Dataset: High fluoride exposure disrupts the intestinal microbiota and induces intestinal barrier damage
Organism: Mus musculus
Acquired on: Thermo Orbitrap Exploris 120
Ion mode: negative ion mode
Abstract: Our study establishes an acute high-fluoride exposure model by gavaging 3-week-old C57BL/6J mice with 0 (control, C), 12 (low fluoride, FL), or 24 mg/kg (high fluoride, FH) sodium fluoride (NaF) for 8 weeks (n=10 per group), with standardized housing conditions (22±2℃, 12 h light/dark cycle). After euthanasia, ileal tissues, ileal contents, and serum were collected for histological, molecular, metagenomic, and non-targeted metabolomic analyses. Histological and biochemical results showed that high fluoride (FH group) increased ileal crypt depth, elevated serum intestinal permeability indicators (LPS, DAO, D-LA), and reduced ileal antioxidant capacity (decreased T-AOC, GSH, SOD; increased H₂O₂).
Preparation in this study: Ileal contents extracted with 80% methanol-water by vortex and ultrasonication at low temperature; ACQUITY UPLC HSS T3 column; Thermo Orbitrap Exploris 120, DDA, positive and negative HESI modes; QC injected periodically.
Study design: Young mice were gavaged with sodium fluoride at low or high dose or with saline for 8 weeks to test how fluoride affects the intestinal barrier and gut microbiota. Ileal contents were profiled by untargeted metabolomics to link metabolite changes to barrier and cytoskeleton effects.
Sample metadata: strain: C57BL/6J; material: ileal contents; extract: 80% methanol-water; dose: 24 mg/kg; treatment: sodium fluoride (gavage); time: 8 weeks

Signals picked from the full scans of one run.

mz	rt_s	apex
282.084	63	7.4e5
234.098	63	3.7e5
87.009	63	2.0e6
115.003	63	1.3e6
302.099	63	1.2e6
190.928	63	9.4e5
235.926	63	5.5e5
309.109	63	4.1e5
267.073	63	3.2e6
219.077	63	1.5e6
408.140	63	3.6e5
260.023	64	1.0e6
244.130	64	7.3e5
357.141	64	5.0e5
230.114	64	4.0e5
261.109	64	2.4e6
187.108	64	1.4e6
292.103	64	8.1e5
376.135	64	7.3e5
411.085	64	5.8e5
331.078	64	4.4e5
290.062	64	3.3e6
245.114	64	2.6e6
230.067	64	1.0e6
274.140	64	8.7e5
343.078	64	3.7e5
289.103	64	3.7e5
335.091	64	2.8e6
115.003	64	2.1e6
204.087	64	1.2e6
393.096	64	1.1e6
112.985	64	7.4e5
223.028	64	7.1e5
248.023	64	5.6e5
401.167	64	4.9e5
502.178	64	4.9e5
459.171	64	4.7e5
222.040	65	1.9e6
218.067	65	1.7e6
73.029	65	1.6e6
414.115	65	9.5e5
231.135	65	8.2e5
207.016	65	7.0e5
300.119	65	4.4e5
491.193	65	4.2e5
246.062	65	4.1e5
366.140	65	3.7e5
694.278	65	3.6e5
358.125	65	1.8e6
186.040	65	1.4e6
183.033	65	8.8e5
344.098	65	8.6e5
99.009	65	5.8e5
302.033	65	5.3e5
233.012	65	4.6e5
199.072	65	4.1e5
165.022	65	1.9e6
356.120	65	7.7e5
426.064	65	5.3e5
384.115	65	4.6e5
202.072	65	4.5e5
88.040	66	2.3e6
397.147	66	1.6e6
302.065	66	1.1e6
310.113	66	8.8e5
361.069	66	8.7e5
231.098	66	1.2e6
259.093	66	1.1e6
329.087	66	7.8e5
444.173	66	7.1e5
339.166	66	1.4e6
309.119	66	7.4e5
382.136	66	9.1e5
341.145	66	3.9e5
382.171	67	5.1e5
341.109	67	4.5e5
388.183	67	3.8e5
190.072	67	2.9e6
399.115	67	5.8e5
314.109	67	4.3e5
297.118	67	1.8e6
292.140	67	1.5e6
287.090	67	1.5e6
287.055	67	1.0e6
479.159	67	8.9e5
372.093	67	6.2e5
322.069	67	6.0e5
200.056	67	5.3e5
379.106	67	5.3e5
455.140	67	5.3e5
215.032	68	2.5e6
205.065	68	2.0e6
345.141	68	6.3e5
288.120	68	5.7e5
144.066	68	4.0e5
217.048	68	4.0e5
485.150	68	1.8e6
417.096	68	6.5e5
214.072	68	4.4e5
170.870	68	3.8e5
